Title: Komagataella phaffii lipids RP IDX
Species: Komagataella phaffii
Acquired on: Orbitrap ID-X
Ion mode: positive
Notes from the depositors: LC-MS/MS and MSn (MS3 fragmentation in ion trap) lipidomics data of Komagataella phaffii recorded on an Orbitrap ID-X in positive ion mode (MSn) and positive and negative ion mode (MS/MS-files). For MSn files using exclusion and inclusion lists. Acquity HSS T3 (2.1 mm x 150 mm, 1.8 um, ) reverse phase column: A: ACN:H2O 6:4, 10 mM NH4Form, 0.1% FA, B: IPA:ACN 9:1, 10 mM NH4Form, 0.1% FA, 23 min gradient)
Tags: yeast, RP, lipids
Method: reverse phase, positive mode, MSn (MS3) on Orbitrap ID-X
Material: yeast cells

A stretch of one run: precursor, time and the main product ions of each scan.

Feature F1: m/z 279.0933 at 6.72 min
```
56.9641 : 55
148.9600 : 302
152.1870 : 35
167.1670 : 96
179.1531 : 121
181.2000 : 55
195.0140 : 89
201.0850 : 68
219.0741 : 486
220.0740 : 81
220.9470 : 55
222.9791 : 1000
233.0640 : 136
251.1440 : 502
```

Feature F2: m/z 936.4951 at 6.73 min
```
107.1050 : 15
146.8661 : 110
463.1340 : 19
595.6011 : 75
617.5471 : 452
618.3420 : 29
619.1091 : 14
741.4530 : 246
742.4410 : 23
800.6290 : 1000
801.6221 : 73
802.0940 : 16
803.5090 : 18
817.5200 : 17
868.2670 : 28
```

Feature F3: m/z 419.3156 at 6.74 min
```
71.0181 : 814
85.0760 : 578
126.1510 : 13
127.0650 : 18
148.9870 : 1000
166.9140 : 95
209.1660 : 12
220.9440 : 35
275.2490 : 19
285.1360 : 24
325.0820 : 22
353.7770 : 25
401.1640 : 13
```

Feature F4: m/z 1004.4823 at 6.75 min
```
146.9701 : 78
261.2170 : 12
357.1310 : 13
390.7641 : 25
448.4620 : 14
463.4240 : 24
595.4480 : 24
596.3530 : 13
617.1801 : 10
617.5020 : 382
618.4561 : 35
648.5960 : 23
713.8431 : 22
741.5240 : 219
742.3940 : 44
743.6000 : 30
800.0720 : 21
800.5361 : 1000
800.9371 : 12
801.6470 : 152
802.6990 : 54
858.5440 : 12
868.4990 : 11
930.5620 : 15
936.5320 : 13
```

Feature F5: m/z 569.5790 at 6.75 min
```
78.9540 : 199
81.0750 : 984
83.0630 : 63
85.0460 : 87
93.0600 : 535
95.0980 : 1000
96.9551 : 199
107.0760 : 303
109.0770 : 572
117.0680 : 60
121.0610 : 617
131.1021 : 220
133.0170 : 149
134.9551 : 265
234.9460 : 91
371.2050 : 125
```

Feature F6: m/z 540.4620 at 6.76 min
```
83.0110 : 37
85.0930 : 55
89.1201 : 163
111.0590 : 72
120.8780 : 41
132.9230 : 70
226.8311 : 74
271.1730 : 869
298.9300 : 164
300.2810 : 51
310.3530 : 59
327.1821 : 273
327.8070 : 79
328.4060 : 54
397.2740 : 1000
397.6770 : 42
522.2100 : 56
522.9860 : 124
523.2920 : 122
523.7590 : 53
```

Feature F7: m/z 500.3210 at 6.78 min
```
86.0130 : 1000
95.0650 : 183
132.9781 : 347
162.9040 : 464
441.0410 : 479
442.0590 : 213
```

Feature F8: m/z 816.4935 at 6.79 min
```
162.9491 : 228
595.1390 : 17
595.4910 : 89
595.8290 : 22
597.3050 : 11
633.5090 : 140
684.5101 : 12
756.7460 : 13
757.1760 : 38
757.5010 : 1000
757.8901 : 92
758.6540 : 23
```

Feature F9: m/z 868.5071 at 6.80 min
```
146.9270 : 123
500.6560 : 13
595.5170 : 94
617.5630 : 432
618.5220 : 25
618.8270 : 20
740.4821 : 12
741.4700 : 405
742.0591 : 22
742.5220 : 12
742.8660 : 11
800.6041 : 1000
801.2661 : 78
801.7960 : 21
```

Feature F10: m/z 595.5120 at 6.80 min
```
79.0940 : 844
81.0211 : 846
95.1161 : 1000
107.0410 : 328
111.0510 : 170
119.0600 : 299
121.0930 : 903
123.0281 : 180
131.1731 : 100
134.0991 : 220
135.1070 : 723
147.0100 : 81
149.0220 : 141
150.9220 : 212
161.0231 : 206
163.0540 : 99
165.1510 : 114
187.2000 : 215
261.0720 : 137
```

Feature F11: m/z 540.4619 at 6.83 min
```
89.0730 : 184
103.1300 : 40
131.0790 : 43
133.0290 : 299
164.9850 : 100
176.9880 : 244
194.1021 : 56
201.0180 : 35
221.2050 : 50
224.8080 : 61
268.8270 : 66
271.1560 : 1000
272.2630 : 124
283.7120 : 31
288.8120 : 38
291.2720 : 92
300.0520 : 49
315.3710 : 162
326.9510 : 47
327.2960 : 538
327.8070 : 44
341.1410 : 52
397.3740 : 841
442.7210 : 68
476.5561 : 43
523.4380 : 106
```

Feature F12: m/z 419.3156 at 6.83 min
```
71.0330 : 769
85.1050 : 594
149.0410 : 1000
167.1330 : 62
170.9870 : 14
190.9721 : 27
275.1880 : 31
293.1601 : 66
363.4140 : 35
```
